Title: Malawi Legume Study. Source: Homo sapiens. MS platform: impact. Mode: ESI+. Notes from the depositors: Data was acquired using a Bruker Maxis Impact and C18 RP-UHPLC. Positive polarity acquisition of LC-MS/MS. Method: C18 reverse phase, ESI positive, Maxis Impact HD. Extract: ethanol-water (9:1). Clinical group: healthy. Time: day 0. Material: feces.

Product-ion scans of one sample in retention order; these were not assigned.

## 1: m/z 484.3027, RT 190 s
484.300: 999
438.294: 201
438.255: 82
425.506: 82
303.179: 82
254.119: 82
169.143: 102
163.065: 80
156.075: 91
110.070: 164

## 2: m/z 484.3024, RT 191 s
484.298: 999
482.280: 108
481.930: 53
438.294: 62
321.068: 74
215.018: 60
156.078: 116
137.090: 53
112.090: 50
110.073: 53

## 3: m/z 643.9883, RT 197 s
641.507: 568
640.995: 999
623.242: 706
621.986: 809
522.897: 568
519.989: 672
512.195: 586
356.098: 809
331.953: 809
266.031: 809

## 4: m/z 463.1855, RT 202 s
463.184: 999
326.168: 16
299.135: 27
295.250: 15
239.110: 25
239.061: 17
206.928: 17
189.109: 17
151.052: 17
150.057: 104

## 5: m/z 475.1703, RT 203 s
475.173: 421
472.171: 92
399.042: 105
309.910: 102
300.143: 412
299.139: 999
271.140: 92
212.133: 94
181.090: 98
120.080: 109

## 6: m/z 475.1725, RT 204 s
463.230: 94
454.283: 88
392.974: 96
353.243: 80
308.096: 83
300.135: 118
299.141: 999
271.142: 239
259.099: 96
187.074: 83

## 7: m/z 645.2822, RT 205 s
645.279: 999
622.030: 518
584.894: 419
502.704: 419
490.263: 530
472.991: 555
324.170: 407
255.224: 469
248.755: 444
163.072: 444

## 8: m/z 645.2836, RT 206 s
645.290: 965
642.311: 586
585.205: 620
514.913: 551
506.099: 878
425.938: 586
409.114: 517
335.098: 999
258.024: 603
140.073: 517

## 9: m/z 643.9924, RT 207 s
499.084: 388
497.085: 999
441.097: 446
423.359: 487
423.085: 891
381.069: 941
363.053: 479
237.027: 635
179.019: 421
145.047: 404

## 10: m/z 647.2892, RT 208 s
647.289: 622
645.012: 292
644.001: 452
557.109: 294
497.084: 999
441.089: 365
423.082: 348
279.042: 388
145.050: 290
133.051: 334

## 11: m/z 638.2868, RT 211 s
638.285: 999
602.030: 144
540.805: 128
481.085: 255
423.355: 134
405.357: 211
279.038: 134
229.161: 274
133.047: 147
85.027: 172

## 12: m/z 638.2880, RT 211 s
638.284: 999
602.021: 316
541.099: 158
517.317: 158
481.089: 148
455.227: 158
425.098: 197
335.030: 139
279.041: 222
177.055: 122

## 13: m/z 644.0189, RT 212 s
641.801: 999
640.978: 627
549.874: 745
363.062: 764
361.155: 706
332.055: 706
331.836: 627
297.122: 646
207.061: 725
84.043: 686

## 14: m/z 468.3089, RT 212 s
468.306: 999
466.184: 94
453.112: 107
423.189: 97
421.278: 84
402.472: 99
341.004: 89
321.055: 97
239.108: 110
156.076: 154

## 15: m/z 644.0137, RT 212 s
644.015: 999
641.009: 120
602.029: 81
569.351: 70
387.968: 56
385.128: 56
384.858: 56
298.081: 56
161.133: 60
123.114: 56

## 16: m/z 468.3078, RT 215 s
468.305: 999
429.153: 87
423.314: 155
321.093: 89
294.005: 84
217.199: 84
156.077: 242
121.067: 92
120.079: 105
110.072: 131

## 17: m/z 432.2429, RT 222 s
432.244: 999
430.227: 172
416.241: 150
414.235: 281
411.688: 132
304.121: 140
294.210: 124
286.104: 134
255.144: 94
240.108: 309

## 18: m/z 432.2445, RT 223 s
432.242: 999
416.244: 105
414.230: 160
369.225: 124
338.095: 93
304.124: 124
299.135: 88
291.195: 151
240.108: 101
137.094: 88

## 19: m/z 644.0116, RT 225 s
644.009: 999
641.883: 53
641.499: 80
641.015: 109
622.050: 49
601.205: 58
543.256: 62
386.056: 66
245.853: 54
223.141: 54

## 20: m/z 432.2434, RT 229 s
432.242: 999
430.227: 72
414.238: 115
368.225: 66
334.205: 45
304.121: 163
293.216: 121
258.111: 45
240.100: 76
173.118: 42

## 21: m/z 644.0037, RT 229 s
644.005: 999
641.011: 353
602.021: 195
520.238: 119
465.317: 142
400.986: 112
356.224: 122
267.115: 109
250.048: 112
199.134: 115

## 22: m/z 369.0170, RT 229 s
345.111: 573
311.960: 514
280.989: 455
271.931: 485
256.864: 455
248.916: 558
247.931: 999
243.940: 558
200.981: 529
102.020: 441

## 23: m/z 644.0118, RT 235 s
644.004: 999
620.713: 114
603.037: 136
602.027: 133
531.103: 117
494.117: 126
492.185: 101
306.155: 110
256.213: 140
210.087: 101

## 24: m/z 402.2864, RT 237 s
402.285: 999
368.015: 72
210.169: 61
163.147: 70
161.134: 70
137.134: 85
126.019: 50
109.100: 73
93.070: 70
81.070: 61

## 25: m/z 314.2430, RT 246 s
312.208: 268
251.768: 178
233.043: 202
153.126: 202
149.062: 999
144.104: 190
115.129: 184
114.126: 398
95.047: 190
85.028: 256

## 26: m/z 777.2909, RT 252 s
476.176: 102
475.163: 150
409.250: 91
303.133: 262
300.140: 177
299.137: 999
286.127: 87
285.126: 185
271.152: 116
215.147: 108

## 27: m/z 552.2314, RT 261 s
530.225: 248
529.217: 999
512.210: 145
511.214: 275
493.191: 484
432.250: 180
431.244: 182
414.239: 280
413.233: 764
395.225: 127

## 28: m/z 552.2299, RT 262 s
530.221: 351
529.212: 999
512.210: 146
511.200: 584
494.202: 146
493.196: 468
431.241: 153
414.243: 137
413.235: 495
395.222: 206

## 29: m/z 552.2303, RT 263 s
530.215: 343
529.213: 999
512.201: 111
511.202: 303
494.199: 74
493.193: 161
431.246: 108
414.241: 116
413.238: 391
395.226: 237

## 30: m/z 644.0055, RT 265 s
644.010: 999
641.004: 115
605.992: 83
602.007: 94
529.210: 89
443.091: 78
413.336: 81
327.097: 104
269.232: 91
193.050: 89
